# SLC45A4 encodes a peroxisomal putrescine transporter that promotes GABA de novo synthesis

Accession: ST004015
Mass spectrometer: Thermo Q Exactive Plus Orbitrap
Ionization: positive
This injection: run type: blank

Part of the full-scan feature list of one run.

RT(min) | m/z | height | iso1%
0.03 | 115.123 | 6.9e5 | -
0.09 | 87.092 | 2.2e6 | 5
0.13 | 73.077 | 8.3e4 | -
0.15 | 101.108 | 5.5e4 | -
0.19 | 128.118 | 8.2e4 | -
0.20 | 99.092 | 5.6e4 | -
0.63 | 347.958 | 1.1e5 | -
0.64 | 189.969 | 8.6e4 | -
0.70 | 224.979 | 1.8e5 | -
0.70 | 184.003 | 1.5e5 | -
0.74 | 107.967 | 2.2e5 | -
0.74 | 225.029 | 8.0e4 | -
0.75 | 265.955 | 2.7e5 | -
0.76 | 305.948 | 8.5e4 | -
0.79 | 423.944 | 6.8e4 | -
1.17 | 998.286 | 1.0e5 | 84
1.17 | 801.550 | 7.9e4 | 49
1.17 | 797.160 | 6.5e4 | -
1.17 | 880.280 | 5.6e4 | -
1.17 | 850.249 | 5.6e5 | -
1.17 | 852.248 | 3.7e5 | 50
1.17 | 924.268 | 2.5e5 | 83
1.17 | 804.262 | 1.5e5 | -
1.17 | 614.161 | 6.2e4 | -
1.18 | 781.186 | 9.9e4 | 68
1.18 | 651.121 | 8.2e4 | -
1.19 | 702.212 | 2.0e6 | 65
1.19 | 776.230 | 1.1e6 | 73
1.19 | 680.479 | 8.2e5 | 53
1.19 | 851.250 | 4.3e5 | -
1.19 | 663.452 | 3.5e5 | 45
1.19 | 730.243 | 2.5e5 | 74
1.19 | 536.165 | 2.5e5 | 36
1.19 | 708.510 | 2.2e5 | 52
1.19 | 707.167 | 1.9e5 | 68
1.19 | 537.148 | 1.7e5 | -
1.19 | 817.257 | 1.3e5 | 77
1.19 | 723.141 | 1.2e5 | 66
1.19 | 805.262 | 1.1e5 | -
1.19 | 686.178 | 9.8e4 | -
1.19 | 806.261 | 9.6e4 | 47
1.19 | 687.180 | 7.3e4 | -
1.19 | 733.242 | 6.4e4 | -
1.19 | 610.183 | 6.3e4 | -
1.19 | 798.160 | 5.3e4 | 80
1.19 | 628.193 | 3.2e6 | 54
1.19 | 721.505 | 2.5e5 | 51
1.19 | 658.223 | 1.7e5 | 49
1.19 | 538.144 | 1.7e5 | -
1.19 | 743.238 | 1.6e5 | 65
1.19 | 558.170 | 1.4e5 | -
1.19 | 669.220 | 1.2e5 | -
1.19 | 650.123 | 1.1e5 | -
1.19 | 647.457 | 9.9e4 | 43
1.19 | 854.248 | 9.7e4 | -
1.19 | 576.105 | 9.2e4 | -
1.19 | 519.138 | 9.0e4 | -
1.19 | 891.275 | 8.8e4 | 79
1.19 | 878.280 | 8.3e4 | 77
1.19 | 225.060 | 6.4e4 | -
1.20 | 612.162 | 1.8e5 | 55
1.20 | 684.201 | 6.1e4 | -
1.21 | 633.149 | 3.0e5 | 59
1.21 | 685.434 | 1.4e5 | 42
1.21 | 114.074 | 8.2e4 | -
1.21 | 577.102 | 6.4e4 | -
1.21 | 281.049 | 6.0e4 | -
1.21 | 671.218 | 5.6e4 | -
1.21 | 554.175 | 3.7e6 | 47
1.21 | 463.130 | 1.3e6 | 37
1.21 | 371.100 | 9.7e5 | 27
1.21 | 582.206 | 5.7e5 | 51
1.21 | 559.130 | 5.1e5 | 49
1.21 | 656.225 | 3.9e5 | 61
1.21 | 501.086 | 1.9e5 | -
1.21 | 575.104 | 1.8e5 | -
1.21 | 649.123 | 1.6e5 | -
1.21 | 732.243 | 1.3e5 | -
1.21 | 298.081 | 1.1e5 | -
1.21 | 413.090 | 8.6e4 | -
1.21 | 670.219 | 6.9e4 | -
1.21 | 299.078 | 6.5e4 | -
1.22 | 480.156 | 2.1e6 | 39
1.22 | 485.112 | 6.6e5 | 36
1.22 | 223.063 | 6.2e5 | -
1.22 | 508.188 | 4.6e5 | 41
1.22 | 445.119 | 4.0e5 | 36
1.22 | 780.228 | 1.4e5 | -
1.22 | 167.055 | 9.4e4 | -
1.22 | 538.164 | 6.1e4 | -
1.22 | 484.151 | 5.3e4 | -
1.22 | 291.180 | 2.7e5 | 15
1.22 | 355.069 | 1.3e5 | -
1.22 | 313.161 | 1.2e5 | -
1.22 | 539.145 | 1.1e5 | -
1.22 | 434.169 | 1.0e5 | -
1.22 | 484.253 | 6.5e4 | -
1.22 | 248.058 | 5.7e4 | -
1.23 | 389.111 | 1.1e6 | 26
1.23 | 297.082 | 4.8e5 | -
